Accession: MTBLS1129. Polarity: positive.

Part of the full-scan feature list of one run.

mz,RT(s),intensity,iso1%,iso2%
304.895,651,2.0e3,-,-
217.997,651,2.9e3,-,-
320.938,651,2.8e3,-,-
363.795,651,2.3e3,-,-
175.535,651,2.7e3,-,-
276.895,652,1.1e4,-,-
279.092,652,6.2e3,-,-
90.526,652,2.4e3,-,-
259.895,652,1.1e4,-,-
279.096,652,5.9e3,-,-
298.879,652,2.0e3,-,-
218.974,653,6.7e3,-,-
261.898,653,4.0e3,-,-
239.966,653,4.0e3,-,-
216.086,653,1.9e3,-,-
155.991,653,5.5e3,-,-
166.470,653,2.8e3,-,-
277.870,653,2.7e3,-,-
363.788,653,2.4e3,-,-
334.870,654,5.1e3,-,-
279.910,654,3.1e3,-,-
423.806,654,1.9e3,-,-
272.926,654,3.6e3,-,-
231.904,654,3.3e3,-,-
257.975,654,4.1e3,-,-
252.968,654,3.1e3,-,-
82.014,654,2.7e3,-,-
285.892,655,2.3e3,-,-
152.996,655,4.1e3,-,-
246.861,656,3.4e3,-,-
366.806,656,2.1e3,-,-
184.540,656,1.9e3,-,-
255.000,656,3.3e3,-,-
285.895,656,2.7e3,-,-
142.974,657,8.6e3,-,-
360.851,657,2.0e3,-,-
297.868,657,2.5e3,-,-
112.979,657,5.8e3,-,-
234.949,657,4.7e3,-,-
246.864,658,3.6e3,-,-
193.929,658,2.1e3,-,-
274.951,658,2.6e3,-,-
261.898,658,4.1e3,-,-
216.086,658,2.5e3,-,-
231.904,658,2.8e3,-,-
274.958,659,2.6e3,-,-
323.878,660,3.4e3,-,-
352.881,660,2.8e3,-,-
252.962,660,2.8e3,-,-
216.089,660,2.5e3,-,-
88.023,660,9.4e3,-,-
77.039,660,8.3e3,-,-
100.112,660,7.4e3,-,-
350.835,660,7.0e3,-,-
461.811,660,2.6e3,-,-
218.974,660,6.2e3,-,-
307.905,660,4.1e3,-,-
341.888,660,2.3e3,-,-
441.812,660,2.1e3,-,-
217.994,661,3.8e3,-,-
190.966,661,3.0e3,-,-
145.956,661,3.1e3,-,-
336.909,661,5.4e3,-,-
274.951,661,2.6e3,-,-
236.939,662,6.3e3,-,-
285.892,662,1.9e3,-,-
257.975,662,4.5e3,-,-
363.788,662,2.2e3,-,-
295.880,662,3.5e3,-,-
279.092,663,5.2e3,-,-
266.882,663,2.2e3,-,-
291.928,664,2.1e3,-,-
272.926,665,2.5e3,-,-
425.840,665,2.5e3,-,-
156.990,666,2.5e3,-,-
279.910,666,3.6e3,-,-
234.946,666,3.3e3,-,-
216.086,666,2.7e3,-,-
155.977,666,4.7e3,-,-
219.899,666,4.1e3,-,-
305.900,667,7.5e3,-,-
255.000,667,4.2e3,-,-
239.969,667,2.6e3,-,-
219.896,667,4.1e3,-,-
425.836,667,2.3e3,-,-
217.997,667,3.7e3,-,-
297.875,667,1.9e3,-,-
278.935,668,3.7e3,-,-
236.939,668,5.0e3,-,-
239.962,669,2.2e3,-,-
215.927,669,2.0e3,-,-
252.955,669,1.9e3,-,-
355.041,669,2.6e3,-,-
272.933,670,2.8e3,-,-
291.929,670,2.3e3,-,-
219.896,670,3.7e3,-,-
231.904,670,2.7e3,-,-
291.963,670,2.5e3,-,-
234.946,670,3.4e3,-,-
190.970,671,2.4e3,-,-
124.959,671,1.9e3,-,-
216.086,671,2.9e3,-,-
220.166,671,2.8e3,-,-
266.882,671,2.2e3,-,-
243.922,672,2.6e3,-,-
295.880,672,2.6e3,-,-
325.915,672,4.4e3,-,-
288.920,673,2.0e3,-,-
341.887,673,1.9e3,-,-
219.005,673,5.7e3,-,-
334.877,674,1.9e3,-,-
318.903,674,2.4e3,-,-
254.997,675,5.0e3,-,-
425.844,675,2.1e3,-,-
219.008,676,5.7e3,-,-
272.933,676,3.1e3,-,-
239.969,676,2.4e3,-,-
236.942,676,4.8e3,-,-
217.994,677,3.2e3,-,-
357.079,677,2.8e3,-,-
219.005,677,6.2e3,-,-
219.896,677,3.3e3,-,-
263.928,678,1.9e3,-,-
309.937,679,2.2e3,-,-
213.969,679,1.9e3,-,-
272.933,679,2.7e3,-,-
191.013,680,2.1e3,-,-
236.939,680,4.5e3,-,-
247.891,680,2.9e3,-,-
165.045,681,2.8e3,20,-
219.899,681,3.2e3,-,-
278.935,681,3.8e3,-,-
276.899,682,3.9e3,-,-
215.924,682,2.2e3,-,-
219.008,682,5.7e3,-,-
216.089,682,2.9e3,-,-
219.896,683,3.3e3,-,-
185.560,683,3.3e3,-,-
165.049,683,3.0e3,-,-
274.958,683,3.6e3,-,-
266.882,683,2.2e3,-,-
231.904,683,2.8e3,-,-
263.928,683,2.0e3,-,-
155.977,684,3.5e3,-,-
276.895,684,3.4e3,-,-
275.990,684,1.9e3,-,-
219.156,684,1.9e3,-,-
288.923,684,2.0e3,-,-
356.912,684,1.9e3,-,-
237.074,685,3.1e3,-,-
357.074,685,2.7e3,-,-
236.939,685,4.5e3,-,-
247.891,685,2.6e3,-,-
409.866,685,2.0e3,-,-
142.973,686,7.2e3,-,-
288.920,686,1.9e3,-,-
231.904,687,3.3e3,-,-
216.089,687,2.9e3,-,-
219.899,687,3.3e3,-,-
266.882,687,2.4e3,-,-
241.995,687,2.3e3,26,-
243.922,687,2.2e3,-,-
242.002,688,2.2e3,-,-
275.987,688,2.0e3,-,-
216.083,688,2.6e3,-,-
309.936,689,2.1e3,-,-
220.166,689,2.8e3,-,-
259.892,689,1.9e3,-,-
272.933,689,3.2e3,-,-
111.969,690,3.1e3,-,-
357.081,690,3.0e3,-,-
198.939,690,1.2e4,-,-
350.835,690,8.6e3,-,-
100.112,690,8.3e3,-,-
231.909,690,7.9e3,-,-
368.845,690,6.7e3,-,-
280.094,690,3.3e3,-,-
428.002,690,3.1e3,-,-
135.119,690,2.8e3,-,-
461.810,690,2.6e3,25,-
255.942,690,9.6e3,-,-
111.984,690,3.2e3,-,-
275.983,690,2.4e3,-,-
355.037,690,2.3e3,-,-
309.940,691,1.8e3,-,-
217.994,692,2.7e3,-,-
145.001,692,4.1e3,-,-
155.976,692,2.9e3,-,-
241.995,693,2.4e3,-,-
147.990,693,2.8e3,-,-
220.166,693,3.2e3,-,-
239.966,694,3.4e3,22,-
263.928,694,2.6e3,-,-
275.990,694,2.1e3,-,-
274.965,695,3.7e3,-,-
219.899,696,2.9e3,-,-
144.998,696,3.7e3,-,-
272.936,696,2.7e3,-,-
217.997,696,2.8e3,-,-
114.969,697,2.3e3,-,-
